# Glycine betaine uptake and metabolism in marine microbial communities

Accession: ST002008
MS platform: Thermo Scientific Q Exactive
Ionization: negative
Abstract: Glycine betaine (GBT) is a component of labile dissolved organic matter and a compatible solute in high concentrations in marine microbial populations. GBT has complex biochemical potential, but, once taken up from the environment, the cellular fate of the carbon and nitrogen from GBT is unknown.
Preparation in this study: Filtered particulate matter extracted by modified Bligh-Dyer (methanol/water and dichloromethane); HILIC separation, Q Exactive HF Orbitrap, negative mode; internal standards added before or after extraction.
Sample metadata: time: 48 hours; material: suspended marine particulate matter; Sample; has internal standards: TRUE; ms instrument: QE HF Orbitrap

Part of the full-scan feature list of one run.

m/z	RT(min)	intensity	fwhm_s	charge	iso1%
159.0668	15.34	3.0e5	6	-	-
171.0668	15.34	3.0e5	4	-	-
60.9735	15.34	1.8e5	23	-	-
111.0553	15.35	2.6e5	18	-	-
100.0393	15.35	1.5e5	38	-	-
259.9196	15.37	1.1e5	10	-	-
114.9352	15.39	1.8e5	11	-	-
148.9610	15.39	1.6e5	55	-	-
89.0232	15.40	1.2e5	20	-	-
101.0233	15.42	1.1e5	12	-	-
118.9409	15.45	1.1e5	15	-	-
138.0187	15.45	1.0e5	7	-	-
65.0133	15.47	6.5e5	7	-	-
95.9790	15.48	8.8e4	9	-	-
60.8695	15.50	7.0e5	7	-	-
60.9567	15.53	2.9e5	41	-	-
213.0728	15.53	1.6e5	22	-	-
75.9934	15.55	1.7e5	48	-	-
188.9388	15.56	1.4e5	37	-	-
61.0102	15.56	1.2e5	8	-	-
339.9045	15.58	2.7e5	5	-	-
85.0283	15.58	1.4e5	25	-	-
100.0029	15.58	9.8e4	7	-	-
92.0242	15.59	4.0e5	12	-	-
198.0779	15.59	1.7e5	17	-	-
145.0511	15.61	6.6e5	12	-	-
120.0556	15.61	3.3e5	12	-	-
214.0798	15.61	1.9e5	15	-	-
110.0348	15.63	2.4e5	15	-	-
189.0776	15.63	2.0e5	20	-	-
138.0663	15.63	1.8e5	17	-	-
72.9919	15.63	1.2e5	11	-	-
125.0346	15.63	8.8e4	6	-	-
210.0591	15.64	1.3e5	12	-	-
94.9919	15.64	1.3e5	18	-	-
165.0186	15.66	5.5e5	10	-	-
200.0937	15.66	1.3e5	8	-	-
138.0187	15.66	8.4e4	9	-	-
121.0509	15.67	4.9e5	12	-	-
118.0400	15.67	4.5e5	6	-	-
148.0507	15.67	3.9e5	14	-	-
150.0664	15.67	3.3e5	20	-	-
133.0510	15.67	3.2e5	9	-	-
171.0669	15.67	3.0e5	17	-	-
186.0780	15.67	2.4e5	10	-	-
175.0618	15.67	2.4e5	11	-	-
162.0665	15.67	2.0e5	11	-	-
172.0622	15.67	1.8e5	7	-	-
147.0667	15.67	1.7e5	17	-	-
144.0558	15.67	1.4e5	11	-	-
116.9275	15.69	5.1e5	46	-	-
123.9010	15.69	1.8e5	77	-	-
105.9348	15.69	1.1e5	11	-	-
131.0354	15.71	5.2e5	5	-	-
130.0401	15.71	4.1e5	6	-	-
122.0349	15.71	2.9e5	16	-	-
61.0040	15.71	1.9e5	16	-	-
177.0777	15.71	1.8e5	8	-	-
256.9110	15.71	1.1e5	8	-	-
122.9665	15.77	2.1e5	57	-	-
171.1383	15.77	1.9e5	107	-	-
280.9057	15.77	1.7e5	90	-	-
199.1699	15.79	1.1e5	15	-	-
63.9995	15.82	1.4e5	17	-	-
103.0025	15.82	1.3e5	17	-	-
262.9077	15.83	1.1e5	10	-	-
118.9409	15.86	1.8e5	13	-	-
80.0105	15.86	1.6e5	74	-	-
136.0507	15.88	4.2e5	6	-	-
120.0557	15.88	4.1e5	5	-	-
107.0240	15.88	2.4e5	14	-	-
66.0086	15.88	2.3e5	10	-	-
175.0620	15.88	2.2e5	8	-	-
147.0668	15.88	1.4e5	7	-	-
227.8607	15.93	1.8e5	9	-	-
72.0079	15.93	1.8e5	36	-	-
138.0187	15.93	9.8e4	6	-	-
61.0270	15.96	3.1e5	77	-	-
60.9572	15.97	2.6e5	6	-	-
61.0358	16.02	3.0e5	27	-	-
89.0232	16.02	1.7e5	24	-	-
101.0345	16.04	1.0e5	9	-	-
60.9789	16.05	2.8e5	19	-	-
76.9902	16.09	1.7e5	33	-	-
145.0510	16.12	7.3e5	5	-	-
92.0243	16.12	5.6e5	5	-	-
101.0233	16.12	1.3e5	45	-	-
227.8606	16.15	2.2e5	22	-	-
188.9388	16.16	1.8e5	21	-	-
129.0911	16.18	1.2e5	27	-	-
138.0188	16.20	1.1e5	9	-	-
141.0004	16.20	8.3e4	8	-	-
227.8577	16.23	2.2e5	45	-	-
144.0557	16.23	1.9e5	9	-	-
188.9539	16.24	7.2e4	5	-	-
60.9782	16.26	2.4e5	12	-	-
82.0286	16.27	5.5e5	5	-	-
61.0363	16.29	2.6e5	17	-	-
166.0536	16.31	1.6e5	152	-	-
102.0549	16.31	1.4e5	9	-	-
116.9334	16.31	9.0e4	7	-	-
105.9347	16.34	1.7e5	37	-	-
100.0393	16.34	1.4e5	36	-	-
216.0889	16.34	1.2e5	20	-	-
60.8695	16.35	6.0e5	15	-	-
61.0045	16.35	2.2e5	11	-	-
370.8924	16.37	1.1e5	9	-	-
286.9227	16.37	1.0e5	8	-	-
136.0506	16.39	6.8e5	7	-	-
92.0242	16.39	6.8e5	7	-	-
82.0399	16.39	6.0e5	8	-	-
148.0507	16.39	5.8e5	8	-	-
163.0618	16.39	5.7e5	7	-	-
95.0239	16.39	4.7e5	9	-	-
150.0664	16.39	4.4e5	12	-	-
81.0446	16.39	3.8e5	11	-	-
159.0669	16.39	3.7e5	12	-	-
107.0240	16.39	3.7e5	17	-	-
138.0663	16.39	2.8e5	9	-	-
99.0188	16.39	2.8e5	13	-	-
149.0460	16.39	2.7e5	16	-	-
97.0396	16.39	2.4e5	7	-	-
177.0775	16.39	2.0e5	25	-	-
111.0189	16.39	1.9e5	18	-	-
190.0728	16.39	1.9e5	15	-	-
133.0397	16.39	1.8e5	9	-	-
152.0457	16.39	1.6e5	8	-	-
113.0346	16.39	1.4e5	9	-	-
101.0233	16.39	1.1e5	14	-	-
68.0130	16.40	7.2e5	11	-	-
122.0349	16.40	5.1e5	7	-	-
186.0780	16.40	2.6e5	22	-	-
61.0058	16.40	2.3e5	6	-	-
96.0080	16.40	1.0e5	7	-	-
72.0079	16.43	1.2e5	4	-	-
60.9829	16.45	7.4e5	8	-	-
120.0557	16.45	6.1e5	7	-	-
130.0400	16.45	4.9e5	4	-	-
133.0510	16.45	3.6e5	27	-	-
137.0347	16.45	1.9e5	34	-	-
116.0243	16.45	1.3e5	10	-	-
75.9934	16.48	1.7e5	24	-	-
138.0187	16.51	9.6e4	16	-	-
189.0776	16.53	2.2e5	23	-	-
60.9742	16.53	2.0e5	29	-	-
148.9610	16.53	1.7e5	105	-	-
92.0242	16.54	5.4e5	7	-	-
112.9981	16.54	1.4e5	31	-	-
96.0556	16.54	1.2e5	11	-	-
188.9388	16.56	1.3e5	20	-	-
66.0085	16.57	4.3e5	7	-	-
115.0753	16.57	3.4e5	73	-	-
80.0105	16.57	1.9e5	27	-	-
222.9146	16.57	1.6e5	38	-	-
102.0549	16.57	1.2e5	13	-	-
129.0911	16.59	1.3e5	28	-	-
89.0232	16.61	1.3e5	29	-	-
105.9348	16.61	1.3e5	16	-	-
61.0359	16.62	2.5e5	37	-	-
122.9665	16.65	1.5e5	88	-	-
256.9109	16.69	1.5e5	18	-	-
157.0116	16.69	9.8e4	6	-	-
86.0236	16.70	3.8e5	9	-	-
81.0446	16.70	3.6e5	8	-	-
97.0396	16.70	1.9e5	15	-	-
96.0080	16.70	1.5e5	10	-	-
100.0392	16.70	1.4e5	10	-	-
262.9077	16.70	1.1e5	27	-	-
68.0130	16.72	7.0e5	4	-	-
92.0242	16.72	6.8e5	4	-	-
136.0506	16.72	6.4e5	5	-	-
148.0507	16.72	6.3e5	5	-	-
134.0350	16.72	6.2e5	5	-	-
163.0617	16.72	5.9e5	4	-	-
82.0286	16.72	5.6e5	7	-	-
131.0353	16.72	5.5e5	6	-	-
122.0349	16.72	5.1e5	5	-	-
121.0509	16.72	4.8e5	5	-	-
120.0556	16.72	4.8e5	4	-	-
150.0664	16.72	4.5e5	8	-	-
130.0401	16.72	4.4e5	5	-	-
107.0240	16.72	4.2e5	6	-	-
124.0506	16.72	4.0e5	5	-	-
175.0619	16.72	3.8e5	6	-	-
110.0348	16.72	3.6e5	4	-	-
123.0554	16.72	3.6e5	5	-	-
138.0663	16.72	3.4e5	5	-	-
157.0511	16.72	3.4e5	5	-	-
111.0553	16.72	3.3e5	5	-	-
133.0510	16.72	3.3e5	7	-	-
125.0346	16.72	3.2e5	7	-	-
147.0667	16.72	3.1e5	7	-	-
162.0665	16.72	3.0e5	9	-	-
99.0188	16.72	3.0e5	8	-	-
114.0186	16.72	2.9e5	8	-	-
121.0397	16.72	2.5e5	3	-	-
189.0775	16.72	2.4e5	4	-	-
149.0460	16.72	2.3e5	7	-	-
111.0189	16.72	2.2e5	17	-	-
190.0730	16.72	2.1e5	3	-	-
177.0774	16.72	2.1e5	4	-	-
161.0459	16.72	2.1e5	8	-	-
214.0805	16.72	1.9e5	11	-	-
96.0556	16.72	1.9e5	7	-	-
172.0622	16.72	1.8e5	8	-	-
134.0714	16.72	1.5e5	7	-	-
294.9040	16.72	9.9e4	7	-	-
105.0447	16.73	5.2e5	5	-	-
171.0669	16.73	4.7e5	5	-	-
160.0509	16.73	2.2e5	6	-	-
173.0824	16.73	1.9e5	15	-	-
173.0461	16.73	1.9e5	9	-	-
135.9442	16.75	1.7e5	11	-	-
115.0390	16.76	1.7e5	9	-	-
128.0342	16.76	8.8e4	15	-	-
76.9688	16.78	1.7e5	8	-	-
60.8695	16.80	7.2e5	7	-	-
61.0095	16.80	1.7e5	12	-	-
61.0105	16.80	1.4e5	9	-	-
346.8773	16.81	1.1e5	16	-	-
117.0182	16.86	1.5e5	46	-	-
286.9226	16.86	1.3e5	16	-	-
61.0018	16.89	4.0e5	6	-	-
108.0192	16.89	1.4e5	13	-	-
61.0269	16.91	3.1e5	38	-	-
60.9786	16.91	3.0e5	33	-	-
227.8574	16.91	2.0e5	9	-	-
122.0349	16.92	3.6e5	7	-	-
189.0776	16.92	2.1e5	9	-	-
121.0397	16.92	1.6e5	10	-	-
102.0549	16.92	1.4e5	14	-	-
198.0781	16.92	1.2e5	8	-	-
72.9919	16.94	1.2e5	21	-	-
60.8695	16.95	6.2e5	6	-	-
177.0775	16.95	1.8e5	10	-	-
75.9934	16.99	1.5e5	25	-	-
61.0358	17.00	3.3e5	35	-	-
304.9206	17.00	1.7e5	96	-	-
101.0344	17.00	9.4e4	8	-	-
80.0105	17.02	1.2e5	5	-	-
60.9574	17.05	2.6e5	4	-	-
89.0232	17.07	1.3e5	14	-	-
118.0400	17.08	3.6e5	5	-	-
149.0460	17.08	1.9e5	29	-	-
265.9104	17.10	1.5e5	16	-	-
259.9198	17.10	1.2e5	9	-	-
227.8587	17.11	1.9e5	25	-	-
166.0536	17.11	1.4e5	56	-	-
102.0549	17.11	1.0e5	10	-	-
72.0079	17.13	1.5e5	17	-	-
82.0286	17.16	5.5e5	4	-	-
138.0664	17.16	2.6e5	9	-	-
97.0396	17.16	2.6e5	21	-	-
137.0347	17.16	1.5e5	15	-	-
100.0393	17.16	1.3e5	12	-	-
164.0458	17.16	9.7e4	8	-	-
60.8695	17.19	7.2e5	26	-	-
131.0353	17.19	5.8e5	7	-	-
63.9995	17.19	1.7e5	5	-	-
130.0401	17.21	4.8e5	9	-	-
134.0350	17.21	4.1e5	16	-	-
157.0512	17.21	4.1e5	8	-	-
133.0509	17.21	3.0e5	24	-	-
175.0618	17.21	2.8e5	16	-	-
144.0557	17.21	2.3e5	9	-	-
198.0781	17.21	2.3e5	11	-	-
187.0620	17.21	1.6e5	7	-	-
190.0728	17.21	1.4e5	13	-	-
268.9188	17.22	1.0e5	6	-	-
172.0621	17.26	1.8e5	14	-	-
100.9845	17.27	4.2e5	356	-	-
256.9111	17.27	1.9e5	24	-	-
177.0775	17.29	1.4e5	14	-	-
66.0085	17.30	4.4e5	9	-	-
108.0192	17.30	2.7e5	14	-	-
124.0506	17.30	2.6e5	25	-	-
162.0665	17.30	2.1e5	23	-	-
125.0346	17.30	1.9e5	18	-	-
188.9388	17.32	1.6e5	72	-	-
138.0188	17.35	1.6e5	28	-	-
100.0393	17.37	9.9e4	8	-	-
227.8556	17.38	2.2e5	35	-	-
199.1697	17.38	9.3e4	8	-	-
61.0268	17.40	3.4e5	10	-	-
138.0663	17.40	1.6e5	11	-	-
111.0189	17.40	1.4e5	21	-	-
105.9348	17.40	1.3e5	19	-	-
222.9147	17.43	1.4e5	42	-	-
262.9075	17.45	1.1e5	10	-	-
61.0044	17.48	2.9e5	12	-	-
87.0188	17.49	2.1e5	103	-	-
76.9688	17.49	1.1e5	11	-	-
187.0619	17.51	2.1e5	10	-	-
129.0911	17.52	1.2e5	13	-	-
89.0232	17.56	1.6e5	33	-	-
157.0114	17.56	1.2e5	8	-	-
163.0618	17.57	5.6e5	16	-	-
80.0105	17.57	1.5e5	30	-	-
239.9234	17.57	1.4e5	9	-	-
146.0715	17.57	1.4e5	19	-	-
61.0265	17.59	2.2e5	15	-	-
213.0730	17.59	1.5e5	7	-	-
102.0549	17.60	1.1e5	11	-	-
113.0346	17.64	1.6e5	8	-	-
96.0080	17.64	1.2e5	10	-	-
198.0780	17.64	1.1e5	9	-	-
84.0079	17.65	1.3e5	48	-	-
92.0242	17.67	7.1e5	5	-	-
136.0506	17.67	6.1e5	7	-	-
66.0086	17.67	5.6e5	6	-	-
148.0507	17.67	4.8e5	9	-	-
82.0286	17.67	4.6e5	11	-	-
120.0557	17.67	4.6e5	7	-	-
171.0668	17.67	4.4e5	6	-	-
108.0192	17.67	4.0e5	4	-	-
95.0239	17.67	3.8e5	11	-	-
124.0506	17.67	3.7e5	5	-	-
175.0618	17.67	3.6e5	5	-	-
157.0512	17.67	3.6e5	19	-	-
110.0349	17.67	3.6e5	12	-	-
162.0666	17.67	3.6e5	5	-	-
93.0082	17.67	3.3e5	7	-	-
99.0189	17.67	3.2e5	14	-	-
159.0669	17.67	3.1e5	8	-	-
186.0781	17.67	3.1e5	8	-	-
138.0663	17.67	3.0e5	9	-	-
111.0553	17.67	3.0e5	9	-	-
107.0240	17.67	2.9e5	20	-	-
177.0776	17.67	2.7e5	8	-	-
121.0397	17.67	2.6e5	13	-	-
147.0667	17.67	2.6e5	6	-	-
97.0396	17.67	2.4e5	12	-	-
111.0189	17.67	2.2e5	10	-	-
160.0509	17.67	1.7e5	8	-	-
146.0351	17.67	1.2e5	7	-	-
162.9593	17.68	2.8e5	87	-	-
256.9111	17.68	2.2e5	28	-	-
135.9442	17.70	1.2e5	71	-	-
60.8695	17.71	6.1e5	9	-	-
188.9540	17.73	1.2e5	9	-	-
352.8947	17.73	1.0e5	12	-	-
60.9824	17.75	6.9e5	7	-	-
213.0728	17.76	1.6e5	5	-	-
141.0004	17.76	1.1e5	13	-	-
100.0029	17.76	8.6e4	15	-	-
262.9077	17.76	8.6e4	10	-	-
61.0270	17.83	2.5e5	14	-	-
189.0775	17.84	2.2e5	6	-	-
145.0510	17.86	7.2e5	5	-	-
105.0446	17.86	3.8e5	7	-	-
149.0460	17.86	2.4e5	13	-	-
147.0668	17.86	2.2e5	9	-	-
144.0558	17.86	1.9e5	9	-	-
162.0666	17.86	1.5e5	9	-	-
177.0774	17.86	1.5e5	9	-	-
146.0715	17.86	1.4e5	9	-	-
76.9688	17.89	1.5e5	46	-	-
60.9569	17.92	2.7e5	12	-	-
112.9981	17.92	1.5e5	10	-	-
60.9741	17.92	1.4e5	21	-	-
160.0508	17.94	1.4e5	13	-	-
280.9058	18.00	1.9e5	106	-	-
210.0591	18.00	1.6e5	61	-	-
72.0079	18.00	1.2e5	9	-	-
166.0536	18.00	1.1e5	29	-	-
61.0268	18.02	2.9e5	18	-	-
157.0511	18.02	2.9e5	15	-	-
222.9147	18.02	1.9e5	34	-	-
189.0776	18.02	1.9e5	10	-	-
227.8539	18.05	2.0e5	34	-	-
61.0083	18.06	1.4e5	28	-	-
148.9610	18.08	1.7e5	25	-	-
63.9995	18.08	1.6e5	20	-	-
213.0730	18.10	1.6e5	12	-	-
68.0130	18.11	5.4e5	12	-	-
150.0664	18.11	4.6e5	8	-	-
163.0617	18.11	4.1e5	6	-	-
186.0780	18.11	2.5e5	10	-	-
96.0079	18.11	1.9e5	9	-	-
147.0667	18.11	1.8e5	12	-	-
112.9981	18.11	1.6e5	16	-	-
144.0558	18.11	1.3e5	9	-	-
182.9549	18.11	8.7e4	7	-	-
101.0233	18.13	1.4e5	34	-	-
152.0456	18.13	9.6e4	7	-	-
116.9333	18.13	8.0e4	10	-	-
111.0189	18.16	1.6e5	11	-	-
105.9348	18.19	1.4e5	53	-	-
157.0116	18.19	9.3e4	7	-	-
61.0268	18.21	2.9e5	15	-	-
256.9110	18.21	1.9e5	26	-	-
117.0183	18.21	1.3e5	33	-	-
98.9657	18.21	1.1e5	9	-	-
102.0549	18.23	1.2e5	10	-	-
227.8562	18.29	2.2e5	11	-	-
61.0359	18.32	2.8e5	72	-	-
114.9351	18.32	1.7e5	30	-	-
188.9538	18.32	1.1e5	13	-	-
72.0079	18.34	1.6e5	19	-	-
134.0350	18.35	6.0e5	6	-	-
